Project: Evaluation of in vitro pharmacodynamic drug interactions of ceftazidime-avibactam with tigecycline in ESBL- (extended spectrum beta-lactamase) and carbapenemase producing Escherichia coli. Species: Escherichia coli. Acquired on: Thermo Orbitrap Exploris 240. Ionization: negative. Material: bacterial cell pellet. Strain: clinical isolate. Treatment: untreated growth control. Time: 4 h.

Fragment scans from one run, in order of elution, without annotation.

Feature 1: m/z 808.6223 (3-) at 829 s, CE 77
Product m/z: 214.0716,288.7862,734.1884,1730.9478
Height: 100,20,24,22

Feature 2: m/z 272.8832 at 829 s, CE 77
Product m/z: 50.1235,63.7330,99.9262,116.9287,186.7050,244.6093,254.8735
Height: 8,9,34,100,8,8,8

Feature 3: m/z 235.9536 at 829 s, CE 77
Product m/z: 59.0141,75.1819,214.8549
Height: 100,34,31

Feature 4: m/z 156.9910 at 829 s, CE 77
Product m/z: 48.0459,52.2092,59.0139,139.7970
Height: 8,9,100,9

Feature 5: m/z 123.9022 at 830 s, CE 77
Product m/z: 52.7719,59.9336,91.7731,123.9023
Height: 7,5,5,100

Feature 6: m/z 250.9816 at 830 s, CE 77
Product m/z: 80.2376,108.7006,110.9625,130.9130,238.9548
Height: 80,80,79,81,100

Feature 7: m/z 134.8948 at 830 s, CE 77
Product m/z: 60.9844,99.9261,132.1055,134.8949
Height: 1,11,1,100

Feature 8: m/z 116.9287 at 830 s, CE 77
Product m/z: 73.0296,99.9259,116.9288
Height: 10,28,100

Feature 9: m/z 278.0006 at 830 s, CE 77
Product m/z: 66.0053,93.0277,180.4696
Height: 88,98,100

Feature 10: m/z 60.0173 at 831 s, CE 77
Product m/z: 60.0173
Height: 100

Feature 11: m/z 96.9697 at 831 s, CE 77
Product m/z: 76.9704,78.9592,79.9576,96.9698
Height: 7,100,16,34

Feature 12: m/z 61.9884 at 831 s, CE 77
Product m/z: 45.9935,61.9885
Height: 7,100

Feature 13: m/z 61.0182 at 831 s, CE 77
Product m/z: 60.9932,61.0182
Height: 1,100

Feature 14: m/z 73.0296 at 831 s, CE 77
Product m/z: 72.7327,73.0296
Height: 5,100

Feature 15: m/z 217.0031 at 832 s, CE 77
Product m/z: 59.0140,95.2156,174.9933,177.2886
Height: 100,12,35,15

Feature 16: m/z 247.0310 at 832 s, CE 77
Product m/z: 64.9530,66.6756,76.2462,77.0111,80.5786,98.4977,115.3784,124.0203,150.3452
Height: 62,53,53,100,59,58,55,69,54

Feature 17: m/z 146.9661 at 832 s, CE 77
Product m/z: 61.9885,65.0616,86.9083,129.0193
Height: 100,7,6,11

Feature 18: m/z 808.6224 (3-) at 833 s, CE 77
Product m/z: 214.0726,716.8133,739.2361,1066.2404,1188.7206,1555.2891,1576.5459,2351.3916,2410.4194
Height: 100,27,27,34,25,29,25,32,27

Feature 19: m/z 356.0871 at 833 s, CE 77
Product m/z: 198.9677,217.2542,227.0447,323.3471
Height: 10,12,100,10

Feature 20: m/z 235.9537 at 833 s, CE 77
Product m/z: 59.0140,59.9365,107.1045,212.1508
Height: 100,44,54,47

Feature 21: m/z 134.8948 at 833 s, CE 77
Product m/z: 48.5742,51.5938,69.2706,77.8097,83.6120,99.9258,120.2585,134.8949
Height: 1,1,1,1,1,12,1,100

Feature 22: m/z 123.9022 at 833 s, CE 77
Product m/z: 45.4913,51.2021,54.4743,56.2398,78.3554,81.6357,82.0418,94.0298,96.3211,104.3627,123.9022
Height: 5,5,5,5,6,5,8,7,6,5,100

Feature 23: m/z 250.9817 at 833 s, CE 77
Product m/z: 58.0880,60.8986,117.1850
Height: 100,97,94

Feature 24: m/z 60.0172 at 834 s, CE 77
Product m/z: 60.0173
Height: 100

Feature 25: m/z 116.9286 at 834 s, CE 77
Product m/z: 73.0295,99.9259,108.9093,110.9583,116.9287
Height: 10,34,2,2,100

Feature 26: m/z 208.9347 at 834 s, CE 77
Product m/z: 71.6428,85.6337,90.2374
Height: 90,100,77

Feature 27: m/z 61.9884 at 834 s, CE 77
Product m/z: 45.9935,61.9885
Height: 7,100

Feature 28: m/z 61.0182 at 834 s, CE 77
Product m/z: 53.0720,61.0182
Height: 1,100

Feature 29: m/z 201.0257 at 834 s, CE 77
Product m/z: 59.0139,63.2573,137.5502
Height: 100,5,5

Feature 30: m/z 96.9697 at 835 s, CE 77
Product m/z: 76.9701,78.9592,79.9576,96.9697
Height: 5,100,7,30

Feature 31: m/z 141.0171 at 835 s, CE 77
Product m/z: 59.0139
Height: 100

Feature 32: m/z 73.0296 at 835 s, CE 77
Product m/z: 67.5424,73.0296
Height: 4,100

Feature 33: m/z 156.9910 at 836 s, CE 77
Product m/z: 59.0140,61.9257
Height: 100,8

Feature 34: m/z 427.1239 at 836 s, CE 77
Product m/z: 227.0443,227.2502,303.3167,427.1219
Height: 100,6,5,10

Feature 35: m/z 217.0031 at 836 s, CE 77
Product m/z: 48.8244,50.1630,59.0139,92.4215,174.9931,191.3182
Height: 14,14,100,13,34,14

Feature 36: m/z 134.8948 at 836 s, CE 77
Product m/z: 42.9562,99.9258,119.9417,134.8948
Height: 1,13,1,100

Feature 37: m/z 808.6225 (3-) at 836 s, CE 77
Product m/z: 174.9054,214.0731,491.0393,684.1876,690.2466
Height: 54,100,50,60,66

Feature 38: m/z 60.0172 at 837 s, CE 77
Product m/z: 60.0173
Height: 100

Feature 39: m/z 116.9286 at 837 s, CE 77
Product m/z: 55.9847,73.0296,99.9260,116.9287
Height: 3,19,28,100

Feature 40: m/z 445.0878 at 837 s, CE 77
Product m/z: 175.9659,273.0038,293.2391,445.0846
Height: 52,81,53,100

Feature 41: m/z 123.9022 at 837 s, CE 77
Product m/z: 41.0147,48.9006,123.9023
Height: 7,6,100

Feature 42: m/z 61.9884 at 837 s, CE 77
Product m/z: 45.9935,61.9885
Height: 7,100

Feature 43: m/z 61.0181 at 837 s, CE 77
Product m/z: 61.0181
Height: 100

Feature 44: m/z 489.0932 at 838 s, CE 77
Product m/z: 96.9605,107.9643,267.0441,347.0807
Height: 41,35,59,100

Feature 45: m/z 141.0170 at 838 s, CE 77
Product m/z: 59.0139
Height: 100

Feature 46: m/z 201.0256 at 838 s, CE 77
Product m/z: 55.9592,59.0139,143.4040,153.0222
Height: 5,100,5,5

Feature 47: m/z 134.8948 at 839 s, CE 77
Product m/z: 58.0253,99.9261,134.8949
Height: 2,11,100

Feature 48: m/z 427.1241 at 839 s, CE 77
Product m/z: 78.9591,176.9807,181.1577,199.0735,219.2148,227.0180,227.0442,227.0703,427.1213
Height: 5,4,4,4,4,8,100,8,11

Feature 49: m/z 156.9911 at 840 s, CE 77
Product m/z: 51.6794,59.0140
Height: 12,100

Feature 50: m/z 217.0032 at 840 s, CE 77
Product m/z: 57.4924,59.0139,70.5871,76.1393,79.5938,89.6850,100.2967,154.3055,168.0113,174.9924
Height: 13,100,9,10,10,10,9,10,10,26

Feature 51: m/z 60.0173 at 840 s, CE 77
Product m/z: 60.0173
Height: 100

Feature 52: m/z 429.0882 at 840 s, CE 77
Product m/z: 64.0227,105.0336,128.0359,143.0475,175.0180,201.8976,229.0431,252.2179
Height: 43,41,100,46,57,42,46,39

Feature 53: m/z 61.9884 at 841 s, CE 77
Product m/z: 45.9935,61.9885
Height: 7,100

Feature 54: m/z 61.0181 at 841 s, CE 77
Product m/z: 56.0254,61.0182
Height: 1,100

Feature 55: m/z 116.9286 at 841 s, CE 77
Product m/z: 41.0031,73.0295,99.9259,116.9287
Height: 2,13,38,100

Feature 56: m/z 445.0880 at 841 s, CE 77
Product m/z: 176.1994,261.8450,273.0021,280.8691,445.0906
Height: 69,56,65,67,100

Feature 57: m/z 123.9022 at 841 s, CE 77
Product m/z: 55.8169,58.6154,61.8211,79.3883,82.0422,123.9023
Height: 5,5,5,6,7,100

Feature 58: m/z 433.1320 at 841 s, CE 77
Product m/z: 121.8400,149.1096,209.0899,211.0706,221.0919,237.2169,294.1938,433.1332
Height: 35,35,45,70,71,36,39,100

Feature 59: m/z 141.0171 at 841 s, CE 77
Product m/z: 59.0139
Height: 100

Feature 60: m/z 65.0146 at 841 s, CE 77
Product m/z: 46.9000,65.0146
Height: 4,100

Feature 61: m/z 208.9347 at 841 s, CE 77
Product m/z: 50.9827,58.3057,92.9924,93.5233
Height: 100,99,84,90

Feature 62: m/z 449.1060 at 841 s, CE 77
Product m/z: 203.9594,211.0690,281.7436,449.1041
Height: 34,63,36,100

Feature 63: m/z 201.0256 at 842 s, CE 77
Product m/z: 59.0139,89.9809,104.1145,129.9882,157.0360,157.9798,192.7987,195.2233,201.0263
Height: 100,4,5,5,9,5,5,5,4

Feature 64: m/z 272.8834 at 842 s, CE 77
Product m/z: 99.9260,116.9288,159.8920,184.0359,272.8847
Height: 33,100,7,4,10

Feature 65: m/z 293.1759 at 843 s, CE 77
Product m/z: 71.0141,192.1162,220.1472,221.1548,236.1059
Height: 13,9,63,100,63

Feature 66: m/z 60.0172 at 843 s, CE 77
Product m/z: 60.0173
Height: 100

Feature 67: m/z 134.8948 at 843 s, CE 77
Product m/z: 45.2724,52.2950,57.0917,63.5102,86.4448,96.6135,99.9258,134.8948
Height: 2,2,2,2,2,2,16,100

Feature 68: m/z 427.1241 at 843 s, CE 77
Product m/z: 50.2104,52.7569,65.0638,65.5777,74.5289,86.4713,98.3740,98.7291,227.0440,338.8839
Height: 10,10,12,11,10,10,12,12,100,10

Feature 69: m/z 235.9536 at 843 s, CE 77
Product m/z: 56.9956,59.0140,73.2462,75.5384,114.9344,116.3942
Height: 27,100,32,29,35,27

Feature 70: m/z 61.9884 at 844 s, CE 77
Product m/z: 45.9935,61.9885
Height: 6,100

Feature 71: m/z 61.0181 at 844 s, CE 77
Product m/z: 61.0181
Height: 100

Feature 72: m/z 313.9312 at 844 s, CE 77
Product m/z: 57.2604,61.9884,69.2810,110.7018,111.7167
Height: 11,100,10,10,11

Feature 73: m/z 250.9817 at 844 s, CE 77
Product m/z: 53.4701,77.8467,90.3541,111.7664,114.3330,180.8920
Height: 85,87,100,97,83,89

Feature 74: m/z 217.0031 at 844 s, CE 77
Product m/z: 59.0140,76.9009,94.9825,174.9933
Height: 100,10,12,27
